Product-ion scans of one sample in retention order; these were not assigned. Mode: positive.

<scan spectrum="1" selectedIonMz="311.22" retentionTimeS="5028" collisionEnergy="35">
<masses>293.204 283.253 275.182 269.986 262.325 253.133 251.133 235.183 233.192 227.131 224.946 221.143 215.144 212.145 211.070 206.947 195.154 185.062 183.048 180.965 169.012 149.171 139.056</masses>
<heights>100 1 10 3 1 5 2 1 1 3 2 2 1 2 3 2 4 2 2 1 3 1 2</heights>
</scan>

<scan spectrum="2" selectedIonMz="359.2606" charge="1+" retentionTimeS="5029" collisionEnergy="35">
<masses>342.101 341.201 325.005 323.163 315.072 313.391 310.157 306.218 299.211 273.316 269.157 265.104 259.820 251.241 247.265 217.179 210.981 205.176 198.237 192.789 165.171 135.129 120.864</masses>
<heights>2 100 2 6 2 1 1 2 2 7 3 10 3 22 6 2 2 3 1 1 2 4 1</heights>
</scan>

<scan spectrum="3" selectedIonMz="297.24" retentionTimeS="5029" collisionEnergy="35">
<masses>287.867 280.137 279.279 269.126 261.301 255.235 251.154 242.904 239.166 237.252 225.229 221.241 210.988 209.195 199.073 196.965 187.177 185.205 183.085 167.175 153.006 150.932 147.151 138.864 123.058 120.910 115.054 108.956</masses>
<heights>5 2 100 2 9 2 6 4 15 6 3 3 3 4 2 6 2 2 5 1 2 1 2 3 3 2 2 3</heights>
</scan>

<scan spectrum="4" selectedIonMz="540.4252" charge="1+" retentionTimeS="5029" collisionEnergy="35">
<masses>523.219 522.360 512.569 466.463 391.243 366.355 340.401 300.178 283.354</masses>
<heights>4 2 2 2 1 3 100 1 10</heights>
</scan>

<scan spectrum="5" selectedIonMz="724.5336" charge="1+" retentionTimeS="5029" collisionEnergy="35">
<masses>706.551 688.584 671.020 670.348 643.505 634.509 633.119 591.746 568.996 515.272 514.552 491.228 475.499 435.359 411.240 343.226 257.191 250.231 222.225 213.018</masses>
<heights>100 26 2 13 4 4 3 1 1 1 4 2 1 1 1 1 2 2 3 1</heights>
</scan>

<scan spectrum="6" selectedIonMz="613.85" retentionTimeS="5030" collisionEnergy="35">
<masses>596.046 595.323 568.313 554.705 553.363 533.519 503.039 465.273 432.856 424.195 417.265 415.405 411.171 404.437 369.317 356.361 333.401 232.241 176.874</masses>
<heights>100 45 6 5 12 13 17 4 3 16 10 12 17 6 13 12 10 6 20</heights>
</scan>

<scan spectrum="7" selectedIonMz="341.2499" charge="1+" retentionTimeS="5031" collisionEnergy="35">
<masses>323.292 305.347 299.298 259.139 247.255 245.059 231.082 223.197 217.094 211.043 205.140 203.151 187.104 161.056 149.092 135.064 120.961 108.985</masses>
<heights>100 2 2 1 5 1 2 1 4 1 1 2 1 1 2 3 2 1</heights>
</scan>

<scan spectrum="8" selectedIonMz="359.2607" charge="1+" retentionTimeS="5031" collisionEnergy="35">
<masses>342.147 341.338 337.340 321.100 315.228 313.973 313.277 281.029 270.767 269.070 265.263 254.994 251.185 247.192 219.140 209.892 149.143 139.051</masses>
<heights>2 100 4 1 5 1 3 6 1 3 13 1 16 6 2 4 3 2</heights>
</scan>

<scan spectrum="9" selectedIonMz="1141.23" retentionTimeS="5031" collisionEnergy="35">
<masses>1119.438 974.039 783.321 738.936 412.373</masses>
<heights>100 68 36 75 20</heights>
</scan>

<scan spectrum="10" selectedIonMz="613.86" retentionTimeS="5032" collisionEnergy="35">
<masses>596.377 595.201 567.649 557.639 533.581 532.673 514.609 511.775 489.749 449.403 443.216 442.422 434.068 415.169 291.240 251.029 176.939</masses>
<heights>23 100 21 47 8 20 7 14 13 10 39 13 9 16 7 15 10</heights>
</scan>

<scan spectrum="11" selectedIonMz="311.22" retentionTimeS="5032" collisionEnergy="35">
<masses>301.850 301.132 293.146 275.292 269.736 267.219 253.006 251.141 241.228 239.123 225.244 221.065 219.272 211.134 196.987 195.119 185.049 183.194 181.077 143.070</masses>
<heights>3 1 100 17 2 1 9 2 2 3 1 3 1 1 2 1 3 1 2 3</heights>
</scan>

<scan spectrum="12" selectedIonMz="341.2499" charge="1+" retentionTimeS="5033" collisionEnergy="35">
<masses>323.296 305.313 299.254 295.264 247.273 245.049 230.995 217.203 211.134 191.089 161.121 149.125 135.014 120.935</masses>
<heights>100 3 2 1 7 2 1 2 1 1 1 1 2 2</heights>
</scan>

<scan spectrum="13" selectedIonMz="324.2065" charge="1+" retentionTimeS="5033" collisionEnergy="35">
<masses>268.145 212.172</masses>
<heights>100 3</heights>
</scan>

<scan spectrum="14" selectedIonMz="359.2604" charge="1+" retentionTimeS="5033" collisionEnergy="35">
<masses>344.070 341.869 341.199 339.126 312.987 312.200 291.938 265.294 253.102 251.120 247.262 235.000 233.161 211.181 189.168 186.984 150.937 124.070 123.026 121.148</masses>
<heights>2 3 100 2 1 1 1 7 1 21 4 1 5 2 1 2 3 1 2 1</heights>
</scan>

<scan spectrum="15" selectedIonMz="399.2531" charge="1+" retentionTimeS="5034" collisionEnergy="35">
<masses>381.325 363.316 354.875 353.299 350.106 339.179 313.188 311.330 299.304 297.240 295.963 285.179 283.255 277.248 270.124 269.276 257.258 254.996 254.073 243.118 241.943 241.024 227.051 213.262 199.198 193.143 185.036 125.080</masses>
<heights>100 6 5 10 3 7 5 31 8 28 4 7 13 8 4 10 7 9 4 6 6 7 8 4 4 4 5 3</heights>
</scan>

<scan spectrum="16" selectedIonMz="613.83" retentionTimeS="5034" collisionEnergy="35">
<masses>599.300 597.389 596.554 595.262 580.117 577.572 570.097 568.260 566.121 565.075 564.375 557.154 547.615 544.677 543.600 522.262 493.970 481.246 471.075 459.806 454.789 451.229 446.671 434.203 380.307 357.142 307.199 195.218</masses>
<heights>10 10 100 48 11 50 9 6 10 6 14 8 13 14 9 30 18 24 6 9 27 13 7 16 6 20 9 10</heights>
</scan>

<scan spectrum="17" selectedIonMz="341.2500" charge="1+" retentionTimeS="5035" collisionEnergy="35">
<masses>323.348 305.234 299.262 247.237 245.278 231.052 217.215 175.098 161.138 148.972 134.887 121.041</masses>
<heights>100 4 1 5 1 3 2 1 2 1 1 2</heights>
</scan>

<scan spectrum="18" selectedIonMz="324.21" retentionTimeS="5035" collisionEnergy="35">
<masses>306.196 268.163 234.058 212.138 156.117</masses>
<heights>2 100 2 4 1</heights>
</scan>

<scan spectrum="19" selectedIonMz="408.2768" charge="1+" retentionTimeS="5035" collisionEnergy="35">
<masses>399.298 391.191 390.244 382.819 377.133 373.062 366.867 359.330 356.918 355.014 348.180 341.209 337.378 328.896 323.339 318.264 294.258 293.275 285.344 284.097 280.034 277.942 261.270 213.241 199.178 139.019 135.074 123.060</masses>
<heights>30 52 100 8 21 30 10 13 18 5 9 74 7 5 44 16 5 5 13 8 11 5 5 5 8 5 6 7</heights>
</scan>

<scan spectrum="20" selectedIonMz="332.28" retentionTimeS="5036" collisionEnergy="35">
<masses>315.120 314.079 297.143 283.322 279.350 268.038 253.180 237.146 222.917 221.221 198.230 190.927 189.851 181.157 177.125 166.867 165.065 151.081 146.862 104.924</masses>
<heights>25 100 15 14 88 9 13 28 19 9 19 9 15 24 50 13 8 7 22 12</heights>
</scan>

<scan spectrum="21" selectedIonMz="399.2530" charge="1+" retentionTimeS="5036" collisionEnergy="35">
<masses>381.251 371.399 354.246 353.060 339.410 325.213 313.217 311.255 300.147 299.087 297.314 293.245 289.353 284.948 283.293 281.324 271.214 269.238 257.105 255.298 253.825 245.199 241.158 227.951 196.122 169.118 138.953 124.917</masses>
<heights>100 10 5 23 3 8 3 50 2 5 28 7 2 5 12 6 4 4 8 40 6 5 5 16 7 2 3 5</heights>
</scan>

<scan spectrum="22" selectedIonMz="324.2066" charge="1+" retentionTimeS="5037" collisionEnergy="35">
<masses>306.189 268.101 211.985</masses>
<heights>1 100 2</heights>
</scan>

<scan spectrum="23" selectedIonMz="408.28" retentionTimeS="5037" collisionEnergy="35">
<masses>391.079 390.440 389.660 384.394 380.370 373.178 363.848 362.257 359.134 355.371 350.255 341.319 339.207 327.284 322.965 318.257 310.792 304.137 271.281 265.076 239.145 200.980 183.228 157.054 154.956 152.985 150.958 145.091</masses>
<heights>7 55 9 6 5 12 19 6 7 9 5 100 26 6 18 32 9 7 20 6 14 9 7 8 6 14 6 6</heights>
</scan>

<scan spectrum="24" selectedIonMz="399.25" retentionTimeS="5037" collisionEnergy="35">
<masses>387.224 382.172 381.214 348.310 341.397 339.272 325.258 317.255 313.914 313.158 311.349 297.265 285.101 283.183 269.329 256.268 255.117 249.208 248.005 243.272 227.224 213.017 212.140 196.969 173.137 157.077 153.896 149.919</masses>
<heights>2 2 100 5 7 7 4 2 13 8 41 13 2 11 14 5 7 3 3 4 7 4 2 3 4 2 2 2</heights>
</scan>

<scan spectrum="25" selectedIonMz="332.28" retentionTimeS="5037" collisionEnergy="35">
<masses>323.092 315.191 314.341 305.167 301.106 297.190 291.051 279.254 272.188 267.261 265.285 261.244 253.188 237.280 235.056 227.184 223.238 220.046 213.139 204.109 203.220 195.233 186.885 167.171 155.142 147.183 139.093 114.951</masses>
<heights>21 92 75 10 35 10 10 100 20 18 15 16 14 17 8 13 31 9 15 8 17 8 13 11 9 10 11 8</heights>
</scan>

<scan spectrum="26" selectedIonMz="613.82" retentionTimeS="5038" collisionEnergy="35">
<masses>599.098 597.704 596.300 594.941 583.333 578.264 551.276 545.311 528.457 493.438 487.224 483.213 475.745 446.475 434.026 433.055 431.771 410.305 386.444 371.171 355.241 335.076 313.311 236.966 232.170 221.205</masses>
<heights>12 21 100 44 28 15 20 69 44 14 6 37 29 13 31 56 72 5 27 21 11 20 24 15 8 9</heights>
</scan>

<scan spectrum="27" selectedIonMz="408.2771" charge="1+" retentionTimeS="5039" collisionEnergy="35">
<masses>389.816 388.327 372.737 367.316 366.672 363.758 362.977 361.667 359.119 356.958 355.003 343.274 341.262 337.398 323.403 318.894 317.911 316.917 288.021 277.911 273.123 265.159 264.071 255.174 243.105 178.791 168.032 149.064</masses>
<heights>100 9 31 18 31 14 29 12 60 18 24 23 93 10 60 70 16 20 13 20 32 23 11 11 10 14 17 18</heights>
</scan>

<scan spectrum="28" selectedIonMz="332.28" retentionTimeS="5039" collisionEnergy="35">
<masses>315.151 314.302 304.183 301.061 297.023 293.167 290.980 290.110 287.111 283.272 253.214 241.816 241.137 239.215 223.283 221.224 209.218 206.203 205.112 181.077 177.087 169.015 141.078 135.066 133.004 121.083 107.096 99.043</masses>
<heights>22 100 18 23 89 16 52 16 13 22 18 18 17 28 13 27 30 29 24 20 16 17 33 32 19 14 21 20</heights>
</scan>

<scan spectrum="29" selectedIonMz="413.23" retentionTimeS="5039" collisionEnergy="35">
<masses>395.353 385.340 382.157 381.221 371.449 369.276 367.219 353.335 339.355 335.190 327.321 324.964 319.317 311.086 309.341 301.216 299.093 297.054 279.185 269.290 261.078 258.190 242.999 235.226 229.036 226.106 213.097 143.911</masses>
<heights>100 6 8 23 7 8 24 16 20 12 15 18 7 9 6 5 13 10 10 12 6 5 10 13 7 6 13 15</heights>
</scan>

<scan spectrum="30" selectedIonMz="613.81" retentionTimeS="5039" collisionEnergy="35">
<masses>596.238 595.224 569.517 567.670 556.273 553.160 548.437 540.588 521.404 499.813 476.170 461.253 455.154 454.505 451.381 445.300 443.303 435.133 428.081 416.410 399.296 384.303 377.060 359.004 354.784 352.817 297.690 177.030</masses>
<heights>47 100 20 17 16 13 19 10 9 20 47 21 13 22 36 9 14 10 13 10 12 16 20 16 16 16 13 9</heights>
</scan>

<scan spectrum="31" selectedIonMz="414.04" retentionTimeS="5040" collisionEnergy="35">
<masses>397.272 396.140 395.282 383.124 377.704 370.871 368.976 368.200 367.114 365.107 353.853 328.093 324.110 319.271 310.974 301.113 299.229 297.700 294.028 292.301 267.315 265.312 255.292 243.227 241.155 229.213 213.903 124.891</masses>
<heights>4 29 19 3 5 3 3 3 4 4 3 3 100 13 3 8 4 4 18 3 5 7 10 3 4 3 3 3</heights>
</scan>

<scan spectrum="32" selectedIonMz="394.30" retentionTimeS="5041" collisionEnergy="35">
<masses>382.065 379.954 377.260 376.183 366.387 363.757 362.811 359.281 349.235 346.180 345.111 341.402 321.394 318.380 304.740 304.014 294.195 287.218 271.219 254.738 240.103 238.938 237.065 185.156 171.185 153.132 146.121 122.970</masses>
<heights>10 9 34 100 14 27 10 13 11 13 43 51 6 6 14 7 7 8 18 9 9 15 9 9 14 8 12 9</heights>
</scan>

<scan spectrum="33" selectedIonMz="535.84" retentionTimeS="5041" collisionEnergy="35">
<masses>526.323 518.615 517.629 516.995 481.922 477.366 475.227 471.535 461.895 460.233 456.441 445.327 435.349 423.894 409.101 403.377 379.407 374.393 373.199 371.220 367.195 362.114 349.104 333.232 317.266 305.090 289.161</masses>
<heights>33 18 100 59 61 28 75 42 21 33 59 44 48 41 29 23 100 41 23 40 20 34 15 16 43 11 46</heights>
</scan>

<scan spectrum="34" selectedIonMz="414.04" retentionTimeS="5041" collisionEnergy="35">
<masses>407.937 397.443 396.842 396.094 395.216 381.196 377.382 365.170 343.265 340.923 335.871 325.938 323.926 319.302 313.285 302.324 297.353 295.022 293.944 291.224 279.314 274.716 269.118 266.223 259.189 243.948 180.790 149.946</masses>
<heights>13 22 20 37 100 9 23 16 10 10 13 15 80 56 16 11 24 23 11 13 15 29 13 15 9 19 9 10</heights>
</scan>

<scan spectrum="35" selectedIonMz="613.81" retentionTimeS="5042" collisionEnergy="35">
<masses>596.435 595.609 594.942 579.284 577.341 572.540 566.133 539.553 533.217 488.244 479.345 412.869 404.427 388.289</masses>
<heights>100 40 30 68 71 9 57 59 33 19 69 18 18 25</heights>
</scan>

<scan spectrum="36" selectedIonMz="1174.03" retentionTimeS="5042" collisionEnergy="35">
<masses>1155.667 1153.042 1152.043 1146.483 1139.285 1031.954 1028.636 835.171 626.475 386.267</masses>
<heights>100 15 5 17 23 8 6 4 14 2</heights>
</scan>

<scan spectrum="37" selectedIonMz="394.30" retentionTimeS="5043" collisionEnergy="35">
<masses>380.231 377.187 376.268 371.345 364.281 359.359 354.230 353.144 351.296 348.659 344.985 342.421 341.329 307.159 305.201 304.185 300.083 298.177 293.072 281.019 271.981 271.155 257.061 255.213 242.951 238.268 172.832 167.120</masses>
<heights>4 16 100 12 13 6 3 8 9 25 6 8 53 15 3 11 5 2 3 7 9 4 14 2 10 9 8 8</heights>
</scan>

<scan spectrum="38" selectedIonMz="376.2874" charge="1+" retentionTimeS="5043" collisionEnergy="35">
<masses>367.407 358.989 358.139 347.400 344.910 341.847 341.164 334.878 331.065 327.398 326.364 323.253 316.083 299.140 290.306 287.277 283.970 271.177 225.256 224.285 223.188 217.075 211.125 204.087 201.153 197.020 157.081 153.059</masses>
<heights>4 41 20 8 2 1 100 1 2 12 3 5 2 3 5 2 4 1 2 4 2 4 3 4 5 3 6 4</heights>
</scan>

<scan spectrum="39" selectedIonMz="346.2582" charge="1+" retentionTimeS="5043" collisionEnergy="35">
<masses>331.177 329.089 328.357 327.389 319.266 315.168 311.139 310.319 297.016 293.224 279.221 253.163 251.229 226.854 223.274 210.986 168.998 159.207 155.105 150.906 141.038 122.936 105.028</masses>
<heights>19 39 100 49 38 81 45 38 7 27 37 35 28 15 14 8 30 5 4 14 10 27 5</heights>
</scan>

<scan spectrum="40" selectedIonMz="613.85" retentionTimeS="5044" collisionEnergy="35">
<masses>595.979 595.178 585.439 578.677 577.078 556.233 555.029 554.318 553.224 547.884 547.131 492.379 449.072 420.392 411.372 409.386 401.980 379.121 372.113 322.966 253.132 183.160</masses>
<heights>61 80 8 77 40 100 16 20 70 53 40 28 17 27 27 48 8 25 14 13 13 21</heights>
</scan>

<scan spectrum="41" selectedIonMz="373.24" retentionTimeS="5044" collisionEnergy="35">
<masses>363.858 355.283 342.180 339.409 336.409 327.404 313.088 311.327 306.336 303.339 301.333 299.326 298.214 296.963 285.933 283.108 281.257 279.292 273.224 271.306 259.291 253.062 224.990 211.140 188.065 179.064 175.040 172.976</masses>
<heights>18 100 4 9 5 4 5 5 6 4 6 11 3 4 6 20 20 35 4 4 4 4 3 6 7 6 6 18</heights>
</scan>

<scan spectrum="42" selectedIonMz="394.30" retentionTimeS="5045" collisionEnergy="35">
<masses>385.433 380.065 377.369 376.363 363.756 359.225 356.399 353.329 348.418 346.111 341.281 336.045 331.404 330.679 310.122 309.155 299.356 296.175 295.333 281.255 277.073 274.923 234.009 176.978 175.076 142.947 132.930</masses>
<heights>13 8 18 73 19 2 2 4 22 21 100 15 6 15 5 8 12 10 11 9 5 4 3 15 7 13 5</heights>
</scan>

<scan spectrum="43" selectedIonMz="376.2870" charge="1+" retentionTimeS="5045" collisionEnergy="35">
<masses>359.199 358.122 346.773 341.170 334.120 327.206 302.081 299.277 291.158 284.926 282.953 282.336 273.942 244.751 238.886 221.163 215.087 203.253 194.073 176.122 166.968 165.156 157.072 154.982 110.912</masses>
<heights>45 25 6 100 5 16 8 4 2 2 3 6 6 2 4 5 4 3 2 1 6 4 3 4 1</heights>
</scan>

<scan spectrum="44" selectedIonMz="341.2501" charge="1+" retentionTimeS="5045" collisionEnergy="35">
<masses>325.246 307.158 294.108 259.176 247.158 231.203 211.137 175.188 163.084 150.962 145.073 110.888</masses>
<heights>100 10 1 3 3 1 2 2 3 2 1 1</heights>
</scan>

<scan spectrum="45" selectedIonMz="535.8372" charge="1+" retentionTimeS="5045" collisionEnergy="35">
<masses>534.003 522.454 518.276 517.239 507.992 500.510 499.528 480.270 473.536 461.223 445.957 416.199 414.913 409.068 387.412 364.709 322.392 321.103 304.265 281.275</masses>
<heights>22 14 62 18 17 36 50 25 47 30 35 89 25 12 25 43 11 100 18 45</heights>
</scan>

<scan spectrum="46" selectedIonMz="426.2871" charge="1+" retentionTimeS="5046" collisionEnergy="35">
<masses>422.991 416.923 409.343 408.329 395.376 392.321 387.394 385.251 382.210 380.371 370.253 368.264 356.805 352.289 345.185 340.319 332.104 327.962 321.035 314.200 312.260 311.263 282.104 281.285 280.245 263.266 237.080 142.924</masses>
<heights>4 20 13 100 4 6 3 4 3 3 6 11 6 8 3 6 6 6 4 4 4 7 7 12 7 8 10 3</heights>
</scan>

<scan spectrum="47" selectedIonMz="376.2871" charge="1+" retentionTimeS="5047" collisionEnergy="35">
<masses>358.779 354.937 353.068 341.294 340.079 333.861 331.272 327.349 323.186 311.092 280.323 269.143 251.086 225.219 186.890 183.139</masses>
<heights>43 22 6 100 4 6 6 25 10 8 4 7 4 6 15 3</heights>
</scan>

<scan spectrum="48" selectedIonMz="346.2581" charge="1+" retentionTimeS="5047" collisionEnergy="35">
<masses>328.952 328.238 315.343 311.358 304.899 304.216 293.293 281.170 262.173 261.148 258.311 253.183 251.026 237.095 235.199 233.293 199.111 195.021 193.218 181.158 177.084 167.092 142.023 136.939 135.168 133.050</masses>
<heights>40 100 5 8 27 22 52 3 14 14 5 5 8 11 28 8 9 18 10 9 4 15 9 4 8 5</heights>
</scan>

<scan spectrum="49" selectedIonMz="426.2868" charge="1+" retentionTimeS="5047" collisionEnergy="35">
<masses>416.872 410.327 409.152 408.112 406.331 403.074 399.345 398.007 392.388 389.715 384.983 379.823 368.108 366.174 364.190 362.208 350.912 333.239 332.297 325.781 307.857 291.232 282.950 274.145 261.138 251.061 245.989 245.181</masses>
<heights>14 2 4 100 5 9 6 3 5 12 7 2 7 6 8 3 4 5 3 7 2 4 7 2 3 4 3 5</heights>
</scan>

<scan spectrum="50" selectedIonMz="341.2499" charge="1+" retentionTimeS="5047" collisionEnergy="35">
<masses>325.206 307.257 301.280 219.057 197.254 108.989</masses>
<heights>100 10 1 1 1 1</heights>
</scan>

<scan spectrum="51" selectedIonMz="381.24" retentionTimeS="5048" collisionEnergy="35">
<masses>371.885 365.344 364.219 363.223 358.967 349.215 345.244 339.687 338.268 334.047 331.754 323.060 320.920 318.374 315.228 290.994 278.204 265.002 261.119 250.106 239.218 238.237 220.133 209.235 208.019</masses>
<heights>3 2 6 100 2 2 3 3 1 3 4 2 3 2 1 2 1 1 1 1 3 3 4 1 2</heights>
</scan>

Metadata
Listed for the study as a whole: food metagenome, blank sample
Mass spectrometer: LTQ-FT (Thermo Fisher Scientific)
This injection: food: Honey; organism: food metagenome
Study: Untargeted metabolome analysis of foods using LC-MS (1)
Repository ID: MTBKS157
